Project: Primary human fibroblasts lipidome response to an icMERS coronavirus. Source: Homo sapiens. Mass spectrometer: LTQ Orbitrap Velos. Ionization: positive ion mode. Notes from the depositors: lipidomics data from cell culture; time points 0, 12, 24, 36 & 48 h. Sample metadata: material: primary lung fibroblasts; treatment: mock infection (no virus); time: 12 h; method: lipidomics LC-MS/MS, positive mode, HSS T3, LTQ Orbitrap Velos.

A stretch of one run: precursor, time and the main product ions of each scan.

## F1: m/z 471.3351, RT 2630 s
456.4516 9
454.4364 18
453.4084 25
411.1614 17
362.7742 10
331.2070 29
330.1563 100
329.2469 69
271.3214 20
270.2643 30

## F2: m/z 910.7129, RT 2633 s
852.6576 38
851.3856 39
826.5964 90
823.5515 30
765.9926 29
651.6249 37
650.6984 100
648.6606 83
285.0444 50
283.0610 42

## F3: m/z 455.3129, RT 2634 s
438.5139 22
437.4597 100
436.7358 24
427.3950 9
395.4104 21
394.2849 11
329.3057 19
315.2501 14
217.2541 13
216.1704 9

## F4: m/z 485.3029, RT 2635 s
467.5561 100
466.8370 40
450.4503 13
447.4591 15
431.4337 14
429.7748 13
426.3267 13
425.3795 26
359.1977 14
332.3469 14

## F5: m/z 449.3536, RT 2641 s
309.2380 90
308.2215 77
291.1795 64
290.2151 55
289.3365 28
142.0926 74
141.0623 100
99.1206 31
86.1132 22
85.0355 40

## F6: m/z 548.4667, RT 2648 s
540.5849 14
539.6339 29
531.4169 32
530.5494 100
490.5444 31
488.4568 41
460.3806 17
348.3185 29
313.3740 30
235.1006 13

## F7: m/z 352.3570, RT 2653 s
335.3474 41
303.3721 69
293.1791 21
268.2809 100
240.2498 76
226.2643 64
212.2723 78
198.1850 44
184.1526 43
170.1568 30

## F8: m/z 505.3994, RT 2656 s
497.1101 27
489.7723 18
488.1209 27
487.4633 100
449.3311 31
448.4767 18
445.2317 28
377.4428 28
361.2717 26
268.2734 25

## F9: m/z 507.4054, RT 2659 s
495.4014 15
490.3967 17
489.5236 100
487.1387 10
448.4857 13
447.4071 22
445.3419 9
417.4630 9
378.7934 9
243.0653 9

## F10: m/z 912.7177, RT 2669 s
895.5598 19
854.3618 12
851.9158 11
849.7009 14
828.6865 30
827.6009 44
793.5957 18
653.3928 14
652.6005 100
483.2971 12

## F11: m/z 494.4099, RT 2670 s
477.4519 6
476.5196 10
449.4011 100
448.3423 21

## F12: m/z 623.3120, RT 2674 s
615.4217 6
606.4407 85
605.7496 59
604.5822 14
567.4332 11
565.0880 9
563.4534 6
322.0249 58
267.3187 100
151.1762 6
